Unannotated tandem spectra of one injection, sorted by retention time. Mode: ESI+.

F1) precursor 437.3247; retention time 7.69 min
strong (>30%): 98.9821 437.3268
medium (5-30%): 377.2662
weak (<5%): 83.0079 160.9907 180.1589 182.0320 277.1183 331.1700 407.3328

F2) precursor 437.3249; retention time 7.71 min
strong (>30%): 98.9825 437.3273
weak (<5%): 95.0854 100.9873 132.0529 285.1776 353.2679 377.2924 379.2357 387.2122

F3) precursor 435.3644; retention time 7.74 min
strong (>30%): 98.9828
medium (5-30%): 86.1055 267.1712 283.2582 433.3219 433.3904
weak (<5%): 145.0873 166.9934 179.0011 367.2621

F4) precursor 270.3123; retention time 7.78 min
strong (>30%): 85.0991 141.1257 195.8549 226.2516 232.9114 253.1585

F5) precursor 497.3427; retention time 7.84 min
strong (>30%): 311.2965 494.3147 494.5690 495.3282 495.5693 497.3488
medium (5-30%): 87.0428 89.0584 98.9826 133.0870

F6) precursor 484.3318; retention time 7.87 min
strong (>30%): 311.2953
medium (5-30%): 97.0992 133.0895 171.0802 173.1526 202.1061 229.9987 254.1411 312.2932 443.3032

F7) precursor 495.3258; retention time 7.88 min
strong (>30%): 133.0862 311.2957 495.3248
medium (5-30%): 89.0577 177.1131 199.1255 221.1408 312.2955
weak (<5%): 95.0823 131.0674

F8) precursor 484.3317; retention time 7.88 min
strong (>30%): 311.2967
medium (5-30%): 89.0621 188.1044 202.1085 210.1168 267.2705 312.3025 481.3483 481.7893 482.3858

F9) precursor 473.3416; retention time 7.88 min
strong (>30%): 89.0573 311.2932
medium (5-30%): 95.0842 97.1013 117.0895 133.0855 155.0972 177.1130 312.3005 471.3234

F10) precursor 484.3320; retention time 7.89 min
strong (>30%): 311.2935 312.2972
medium (5-30%): 144.0827 173.1494 202.1093 267.2679 313.2940 481.2642 481.3598 482.3741

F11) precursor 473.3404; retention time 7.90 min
strong (>30%): 133.0852 177.1095 311.2961 312.2981
medium (5-30%): 89.0579 265.1692 267.2753 309.1909 340.2079 471.3276

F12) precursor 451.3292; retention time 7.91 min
strong (>30%): 311.2982
medium (5-30%): 87.0417 89.0572 102.0672 128.1491 133.0859 177.1223 183.1818 312.3025 431.3760

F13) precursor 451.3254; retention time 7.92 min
strong (>30%): 177.1101 311.2973
medium (5-30%): 89.0590 109.0983 124.0803 133.0850 183.1800 267.2665 312.2940 323.0417

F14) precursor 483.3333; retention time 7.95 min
strong (>30%): 483.3272
medium (5-30%): 98.9804 117.0893 431.6819 432.4935 449.3793 480.5422 481.3479
weak (<5%): 227.1897 233.1766

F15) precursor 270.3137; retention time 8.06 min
strong (>30%): 270.3129
medium (5-30%): 232.9561 251.2096 254.2139 268.2950

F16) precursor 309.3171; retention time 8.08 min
strong (>30%): 309.3177
medium (5-30%): 111.1143 149.0898 214.8647 238.9123 239.2378 270.2935 270.3315 291.2816 294.2876

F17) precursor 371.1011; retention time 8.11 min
strong (>30%): 285.0094 355.0677
medium (5-30%): 91.0599 209.0124 263.2371 267.0013 267.9930 282.0561 287.0044 356.0668

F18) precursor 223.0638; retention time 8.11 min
strong (>30%): 191.0043 207.0326 209.0135 223.0615
medium (5-30%): 93.0667 137.1344 138.9718 177.9577 200.9688 208.0336

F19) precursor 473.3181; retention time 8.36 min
strong (>30%): 249.0687 305.1325 361.1903 362.1969 417.2565 473.3210
medium (5-30%): 250.0692 363.1996 418.2594 471.3316

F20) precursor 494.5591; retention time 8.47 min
strong (>30%): 89.0599 98.9848 133.0812 240.1550 246.8065 365.8125 457.6990 468.6938 491.4386 492.5398

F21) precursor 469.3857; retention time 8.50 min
strong (>30%): 466.5365 467.5357 469.3846
medium (5-30%): 170.0965 221.0972 276.2616 360.8584 455.3428 467.3408 467.8189

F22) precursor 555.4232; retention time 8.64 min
strong (>30%): 555.4273
medium (5-30%): 117.0872 177.1196 227.2002 256.2750 282.2881 313.2916 415.3445
weak (<5%): 81.0297 341.0416

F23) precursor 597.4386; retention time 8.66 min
strong (>30%): 175.1316 597.4390
medium (5-30%): 87.0407 115.0719 117.0926 173.1550 174.1447 214.1534 310.3104 413.4933

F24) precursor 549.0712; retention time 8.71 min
strong (>30%): 117.0896 175.1347
medium (5-30%): 99.0779 108.0841 137.1029 157.1127 166.1281 204.1512 233.1733 296.2528

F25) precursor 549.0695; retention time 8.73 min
strong (>30%): 117.0895 175.1308
medium (5-30%): 99.0792 101.0964 115.0714 118.0927 146.1160 204.1535 233.1770 291.2139

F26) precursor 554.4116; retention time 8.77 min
strong (>30%): 99.0795 117.0899 175.1329 186.1263 233.1747
medium (5-30%): 146.1118 157.1053 215.1441 291.2154 447.2900

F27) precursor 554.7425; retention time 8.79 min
strong (>30%): 117.0895 175.1320
medium (5-30%): 81.0299 157.1031 186.1226 215.1469 233.1707 244.1671 255.1546 447.2906

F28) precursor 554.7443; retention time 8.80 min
strong (>30%): 117.0897 175.1310 186.1242
medium (5-30%): 81.0290 137.1108 157.1102 233.1781 244.1660 291.2178 429.2745

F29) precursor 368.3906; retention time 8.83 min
strong (>30%): 368.3921
medium (5-30%): 85.1016 130.1574 149.1318 199.1081 201.1378 228.2378 283.0262 349.3247 351.6886

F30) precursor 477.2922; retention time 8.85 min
strong (>30%): 98.9835 253.0437 421.2229
medium (5-30%): 139.0535 167.0697 177.0129 309.1046 365.1672 366.1852 435.3531

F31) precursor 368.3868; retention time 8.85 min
strong (>30%): 368.3923
medium (5-30%): 111.1186 124.0878 133.0849 183.1775 199.1299 200.2012 231.1728 266.9940 284.3006

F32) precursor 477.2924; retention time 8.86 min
strong (>30%): 98.9834 365.1646
medium (5-30%): 95.0816 146.1125 253.0444 267.1752 419.2223 422.2682 474.2646 477.2929

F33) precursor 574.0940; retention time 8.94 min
strong (>30%): 81.0297 117.0898 175.1318 186.1221
medium (5-30%): 87.0441 115.0744 215.1425 233.1745 313.2012 571.4211

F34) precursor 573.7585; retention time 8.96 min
strong (>30%): 117.0897 175.1323 186.1254 215.1465
medium (5-30%): 81.0297 99.0792 108.0850 176.1378 233.1758 262.2006

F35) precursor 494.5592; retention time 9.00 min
strong (>30%): 494.5665
medium (5-30%): 98.9830 435.3626
weak (<5%): 119.0828 160.9130 267.1153 354.3650 478.5008 488.8120 492.5272

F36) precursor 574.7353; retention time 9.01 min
strong (>30%): 117.0902 175.1338
medium (5-30%): 81.0292 108.0858 146.1109 157.1247 204.1526 215.1497 233.1744 244.1678

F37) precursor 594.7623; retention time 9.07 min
strong (>30%): 117.0897 175.1321 186.1234 244.1683 310.3100
medium (5-30%): 87.0410 203.1273 204.1544 215.1446 311.2994

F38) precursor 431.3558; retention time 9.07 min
strong (>30%): 98.9841 429.2804 431.3499
medium (5-30%): 85.0983 137.0617 165.0881 167.0712 177.0897 207.1026 429.3765

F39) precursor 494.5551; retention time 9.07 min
strong (>30%): 98.9823 435.3574
medium (5-30%): 75.0430 107.0676 135.0829 267.1651 436.3582 457.3343 457.3678 492.3959

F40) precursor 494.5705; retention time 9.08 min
strong (>30%): 84.0424 98.9827 435.3635
medium (5-30%): 87.0419 107.0720 183.2116 252.9906 267.1729 457.3644 465.2043

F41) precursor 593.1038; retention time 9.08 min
strong (>30%): 117.0892 175.1323
medium (5-30%): 137.1071 186.1247 215.1454 233.1724 291.2180 309.3177 310.3111 327.3351

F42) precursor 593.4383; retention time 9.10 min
strong (>30%): 81.0295 117.0900 175.1318 186.1227 310.3099
medium (5-30%): 99.0810 115.0753 233.1741 311.2971 331.2111

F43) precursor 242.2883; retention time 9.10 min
strong (>30%): 85.0994 199.2306
medium (5-30%): 124.0803 187.0733 211.8611 226.1790 230.8792

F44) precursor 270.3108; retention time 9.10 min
strong (>30%): 85.1003 109.0996 136.1126 169.1682 172.1702 181.1438 213.1270 234.2098 235.1327 268.2664

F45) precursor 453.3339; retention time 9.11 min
strong (>30%): 187.0375
medium (5-30%): 87.0392 89.0555 125.1288 141.1643 175.9483 215.1283 262.8341 435.3665 451.3481

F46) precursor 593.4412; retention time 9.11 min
strong (>30%): 117.0901 175.1308 233.1761
medium (5-30%): 81.0292 99.0795 186.1162 215.1450 244.1657 273.1819 310.3081

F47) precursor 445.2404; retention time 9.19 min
strong (>30%): 149.0226 443.3329 445.2408
medium (5-30%): 91.0554 117.0907 149.0932 167.0322 176.0895 291.9106 443.2934

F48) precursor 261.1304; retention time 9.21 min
strong (>30%): 261.1304
medium (5-30%): 175.0547 231.0257 246.0523 259.2714

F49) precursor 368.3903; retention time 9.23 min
strong (>30%): 368.3908
medium (5-30%): 149.1342 183.1821 200.1981 249.1798 284.2977 312.3292 322.0733 349.3250 350.3162

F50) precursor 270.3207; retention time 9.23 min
strong (>30%): 129.0382 139.1149 143.1054 152.1500 171.0879 240.1796

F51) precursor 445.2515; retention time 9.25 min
strong (>30%): 443.2928 443.3352
medium (5-30%): 167.0306 175.1353 244.1335 355.3406 371.1948 399.2343 427.3119 443.1990

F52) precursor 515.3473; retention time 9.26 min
strong (>30%): 98.9837 175.1395 190.8962 283.2577 513.3770
medium (5-30%): 84.0454 118.9971 183.0610 202.1010 513.5068

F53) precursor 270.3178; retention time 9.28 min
strong (>30%): 270.3151
medium (5-30%): 85.0992 126.9587 179.1722 185.8894 206.2024 251.2339 253.1565

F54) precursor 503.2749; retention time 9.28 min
strong (>30%): 138.0562 198.7930 203.1743 261.2523 385.2699 457.2950 458.2805 501.0870 501.3412 501.3807

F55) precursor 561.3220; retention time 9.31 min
strong (>30%): 282.2779 310.3101 559.3789 561.3226
medium (5-30%): 117.0824 137.1064 190.9195 299.3044 457.2811 559.5183

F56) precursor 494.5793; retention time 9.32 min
strong (>30%): 98.9828 267.1710
medium (5-30%): 87.0422 111.1197 118.0927 214.1091 269.0274 273.2096 292.2333 435.3586

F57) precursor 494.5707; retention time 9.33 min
strong (>30%): 494.5650
medium (5-30%): 98.9834 435.3668
weak (<5%): 99.1176 266.1616 267.1748 436.3657 475.4066 489.8080 492.5615

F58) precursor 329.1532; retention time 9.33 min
strong (>30%): 329.1559
medium (5-30%): 98.9830 149.1381 158.9629 164.1570 190.8998 255.1147 283.1586 286.3129 293.2525

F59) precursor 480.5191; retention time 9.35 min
strong (>30%): 480.5142
medium (5-30%): 98.9830
weak (<5%): 97.0348 99.0797 139.0406 228.2328 267.1647 284.2847 436.3574 437.3583

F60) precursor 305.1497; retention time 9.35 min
strong (>30%): 80.9484 214.9622 232.1686 263.0767 264.8852 289.1371 302.6776 303.1429 303.1849 303.3062

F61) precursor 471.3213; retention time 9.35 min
strong (>30%): 81.0693 190.9004 243.0889 303.8311 433.1400 448.4086 468.5351 469.3509 469.3787 469.4305

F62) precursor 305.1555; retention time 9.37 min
strong (>30%): 305.1579
medium (5-30%): 85.1025 88.0351 126.0544 187.0849 187.9465 303.1118 303.1403
weak (<5%): 113.0586 303.2437

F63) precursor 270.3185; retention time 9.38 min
strong (>30%): 270.3165
medium (5-30%): 82.0695 85.0983
weak (<5%): 156.0109 237.1669 251.2422 258.8542

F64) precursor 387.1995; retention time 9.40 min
strong (>30%): 385.2584 385.3535 387.2004
medium (5-30%): 97.0636 107.0839 163.1426 340.3459 371.2142 385.2146 385.2976

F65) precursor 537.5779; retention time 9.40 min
strong (>30%): 87.0406 198.9084 282.2781 283.2807 299.3057
medium (5-30%): 144.1343 223.0660 281.2909 408.7777 521.5892

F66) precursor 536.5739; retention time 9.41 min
strong (>30%): 282.2784 536.5805
medium (5-30%): 138.0478 175.1553 179.1484 201.7641 281.2990 283.2856 284.2966 299.3084

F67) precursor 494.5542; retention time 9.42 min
strong (>30%): 98.9833
medium (5-30%): 87.0423 108.9843 132.0894 242.2870 274.8076 435.3549 453.3283 492.5173 492.5601

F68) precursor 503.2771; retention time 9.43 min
strong (>30%): 503.2820
medium (5-30%): 99.0796 162.9068 241.1104 311.1884 345.1593 457.2427 460.3661 501.3362 501.3873

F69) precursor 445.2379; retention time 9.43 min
strong (>30%): 443.3329 445.2402
medium (5-30%): 117.0902 139.8847 399.2283 443.2256
weak (<5%): 333.0814 351.2033 429.0755 430.0978

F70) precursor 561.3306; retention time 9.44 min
strong (>30%): 282.2762 310.3130 559.3761 561.3272
medium (5-30%): 124.0829 299.3039 309.3210 515.3162 559.0216 559.5135

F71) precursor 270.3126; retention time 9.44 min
strong (>30%): 270.3160
medium (5-30%): 97.0984 158.1586 254.2587
weak (<5%): 124.0849 137.0655 175.1486 209.2122 225.1138 256.8770

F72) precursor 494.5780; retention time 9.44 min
strong (>30%): 98.9819 119.0845 267.1754 435.3620
medium (5-30%): 87.0413 133.9954 345.3953 379.8108 475.3128 475.4223

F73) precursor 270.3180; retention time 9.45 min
strong (>30%): 270.3150
medium (5-30%): 85.0975
weak (<5%): 81.0676 115.1102 123.1135 136.0419 186.0940 198.1860 214.1771 223.1620

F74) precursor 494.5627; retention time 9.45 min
strong (>30%): 494.5676
medium (5-30%): 98.9813 479.8557
weak (<5%): 200.8793 233.2294 254.2430 267.1776 283.1816 375.1859 492.5572

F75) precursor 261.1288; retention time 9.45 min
strong (>30%): 261.1306
weak (<5%): 259.1094

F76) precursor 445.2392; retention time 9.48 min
strong (>30%): 443.3352 445.2401
medium (5-30%): 165.0849 233.1814 349.2736 399.2532 429.0870 441.2471 443.2462 443.2939

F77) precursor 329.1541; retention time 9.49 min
strong (>30%): 329.1577
medium (5-30%): 77.0025 109.0642 135.9667 146.0850 282.2869 284.1531 285.1650 306.8413 327.2161

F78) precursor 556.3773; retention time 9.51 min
strong (>30%): 87.0418 124.0871 186.1358 264.2692 282.2867 553.3474 553.5415 554.3922 554.4375 554.5691

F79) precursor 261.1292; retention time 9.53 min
strong (>30%): 84.0437 158.9929 175.0626 224.8682 245.1526

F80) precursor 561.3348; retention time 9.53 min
strong (>30%): 310.3105 559.3804
medium (5-30%): 124.0849 263.0616 282.2787 309.3208 353.2297 515.3184 559.4774 559.5253

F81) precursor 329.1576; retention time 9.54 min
strong (>30%): 329.1559
medium (5-30%): 83.0853 162.9061 263.8910 283.1758 284.7973 311.2133 327.1397 327.1804 327.2068

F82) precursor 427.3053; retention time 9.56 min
strong (>30%): 427.3072
medium (5-30%): 107.0467 144.0805 149.1339 190.9669 303.2299 335.8199 425.2035 425.4625
weak (<5%): 198.0174

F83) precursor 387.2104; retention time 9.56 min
strong (>30%): 341.1911 385.2608
medium (5-30%): 123.0767 181.9492 190.8883 257.9340 261.2252 327.2436 333.6892 385.2167

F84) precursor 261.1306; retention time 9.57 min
strong (>30%): 261.1306
medium (5-30%): 90.9748 115.9614 161.0946 259.2680
weak (<5%): 233.8975

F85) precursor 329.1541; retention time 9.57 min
strong (>30%): 329.1560
medium (5-30%): 90.0529 327.1433 327.1986
weak (<5%): 95.0490 160.9797 270.3019 283.1431 311.3109 327.3635

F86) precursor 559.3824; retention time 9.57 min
strong (>30%): 559.3788
medium (5-30%): 87.0420 125.0876 135.1213 173.1185 203.9369 373.0829 475.2811 515.3109 556.3932

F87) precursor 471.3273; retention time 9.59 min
strong (>30%): 471.3261
medium (5-30%): 133.0857 224.1686 251.0530 292.2194 440.8267 468.5302 469.3109 469.4258
weak (<5%): 147.1218

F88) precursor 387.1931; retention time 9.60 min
strong (>30%): 341.1942 385.2558 385.3008
medium (5-30%): 141.0972 167.8128 178.8885 186.0504 187.0943 320.7964 342.7503

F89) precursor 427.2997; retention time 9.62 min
strong (>30%): 90.9758 135.1162 175.0563 189.0874 190.9024 222.1290 319.1436 368.3315 369.1146 425.5011

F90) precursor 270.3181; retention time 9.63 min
strong (>30%): 85.0984 96.0896 97.0990 113.1237 155.1437 184.8937 224.1639 254.2454

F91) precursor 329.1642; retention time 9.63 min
strong (>30%): 162.8948 236.8956 286.3138 310.2723 310.3119 311.3157 327.1737 327.2171 327.2633 327.3784

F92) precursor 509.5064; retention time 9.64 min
strong (>30%): 254.2486 282.2821 509.5092
medium (5-30%): 74.8999 226.2203 271.2795 281.2926 283.1761 299.3094 507.3117

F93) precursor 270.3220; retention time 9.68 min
strong (>30%): 85.1001 211.2070 212.2355 213.1131

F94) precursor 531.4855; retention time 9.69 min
strong (>30%): 531.4889
medium (5-30%): 528.3835
weak (<5%): 192.0957 283.2599 298.2722 305.9610 487.8427 490.8810 529.2252 529.5988

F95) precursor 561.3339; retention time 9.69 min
strong (>30%): 559.3831 559.5226
medium (5-30%): 81.0293 124.0864 183.0677 226.9528 282.2718 310.3188 515.3184 559.3298

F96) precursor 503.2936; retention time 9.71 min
strong (>30%): 85.1059 176.1025 354.2351 363.1914 426.2050 443.3235 457.2803 458.2745 483.2721 501.3282

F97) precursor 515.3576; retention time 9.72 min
strong (>30%): 515.3552
medium (5-30%): 368.2836 384.2345 405.1935 411.2746 417.1524 429.0759 455.3779 512.3828 512.4999

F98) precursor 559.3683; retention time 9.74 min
strong (>30%): 87.0403 125.0905 184.0697 391.7562 457.2833 462.2945 515.3282 521.0145 556.3692 557.3816

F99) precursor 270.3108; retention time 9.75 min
strong (>30%): 85.0988 121.0474 126.8740 154.1207 226.2497 241.1441 251.0905 252.2280 262.0284 266.9558

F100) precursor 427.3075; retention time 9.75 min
strong (>30%): 427.3022
medium (5-30%): 90.9758 178.1207 228.2304 425.3102
weak (<5%): 163.1104 295.0750 347.2940 425.2078

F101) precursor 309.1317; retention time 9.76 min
strong (>30%): 309.1305
medium (5-30%): 80.9458 112.0189 117.0898 240.9643 242.8404 250.0697 268.3025 307.0945 307.1522

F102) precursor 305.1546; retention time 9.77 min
strong (>30%): 305.1557
medium (5-30%): 80.9431 138.9056 167.1470 263.1612 275.1177 303.0973 303.1494

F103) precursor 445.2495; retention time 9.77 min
strong (>30%): 443.3239
medium (5-30%): 107.9633 115.9640 341.1974 387.1931 389.3011 399.2228 400.2471 442.2727 442.3215

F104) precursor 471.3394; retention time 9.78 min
strong (>30%): 88.0439 93.0695 133.0838 161.0921 173.0230 303.0279 409.1744 451.3207 468.4217 468.9890

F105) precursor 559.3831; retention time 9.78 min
strong (>30%): 559.3823
medium (5-30%): 87.0423 180.0602 190.8989 457.2930 515.3227 556.3661 557.2639 557.4137
weak (<5%): 124.0840

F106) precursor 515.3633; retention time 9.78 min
strong (>30%): 515.3570
medium (5-30%): 98.9837 164.1154 239.1265 290.8374 448.8390 472.3228 512.5021 513.3432
weak (<5%): 512.3940

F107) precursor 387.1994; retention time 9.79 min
strong (>30%): 385.2567 387.2017
medium (5-30%): 341.1847
weak (<5%): 138.0497 162.9900 272.9598 273.0268 324.3199 340.9539 362.9574

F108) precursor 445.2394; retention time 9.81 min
strong (>30%): 443.3360 445.2390
medium (5-30%): 174.9752 190.0242 399.1352 399.2369 443.2966
weak (<5%): 107.9636 405.2829 415.2312

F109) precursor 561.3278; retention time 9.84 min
strong (>30%): 559.3807 559.5227 561.3218
medium (5-30%): 102.0755 310.3142 327.3366 355.1809 515.3162 516.3104 559.4410

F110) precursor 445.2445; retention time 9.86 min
strong (>30%): 443.3303 445.2404
medium (5-30%): 107.9681 179.1024 384.9659 399.2353 400.2469 442.4305 443.0486 443.2831

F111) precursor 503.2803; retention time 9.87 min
strong (>30%): 503.2827
medium (5-30%): 90.9733 255.2609 296.9873 304.8222 311.2833 457.2751 500.3667 501.3236
weak (<5%): 146.1044

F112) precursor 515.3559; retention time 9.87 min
strong (>30%): 515.3561
medium (5-30%): 104.1073 190.8986 469.3057 470.8294 474.9953
weak (<5%): 87.0438 176.9650 256.2648 513.3818

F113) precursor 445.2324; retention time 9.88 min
strong (>30%): 399.2299 443.2979 443.3391
medium (5-30%): 107.9619 176.9895 183.0676 307.1998 342.2010 400.2327 401.2265

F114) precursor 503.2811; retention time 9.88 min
strong (>30%): 503.2837
medium (5-30%): 161.0203 198.0928 268.2616 268.9986 335.1728 501.3400 501.3849
weak (<5%): 339.1539 486.8979

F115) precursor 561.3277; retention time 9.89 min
strong (>30%): 559.3834 559.5219 561.3278
medium (5-30%): 158.9651 282.2825 310.3058 408.4266 469.3320 515.3242 516.3152

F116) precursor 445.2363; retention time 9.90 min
strong (>30%): 399.2327 443.2946 443.3387
medium (5-30%): 305.2092 328.8228 341.1787 361.2204 403.1860 415.2252 430.1620

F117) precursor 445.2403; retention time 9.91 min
strong (>30%): 445.2395
medium (5-30%): 399.2375 443.2589 443.2928 443.3338
weak (<5%): 106.9490 149.0507 388.2153 406.9922 443.1801

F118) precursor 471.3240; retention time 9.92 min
strong (>30%): 471.3288
medium (5-30%): 99.1162 125.0981 158.1091 167.0095 203.1280 420.9686 450.8383 468.3759 468.4094

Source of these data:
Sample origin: Homo sapiens
Instrument: maXis
Study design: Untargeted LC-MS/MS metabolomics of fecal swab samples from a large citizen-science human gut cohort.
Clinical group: healthy
Extract: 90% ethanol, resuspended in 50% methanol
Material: feces
Title: AmericanGut3K dataset
Tags: Fecal
MassIVE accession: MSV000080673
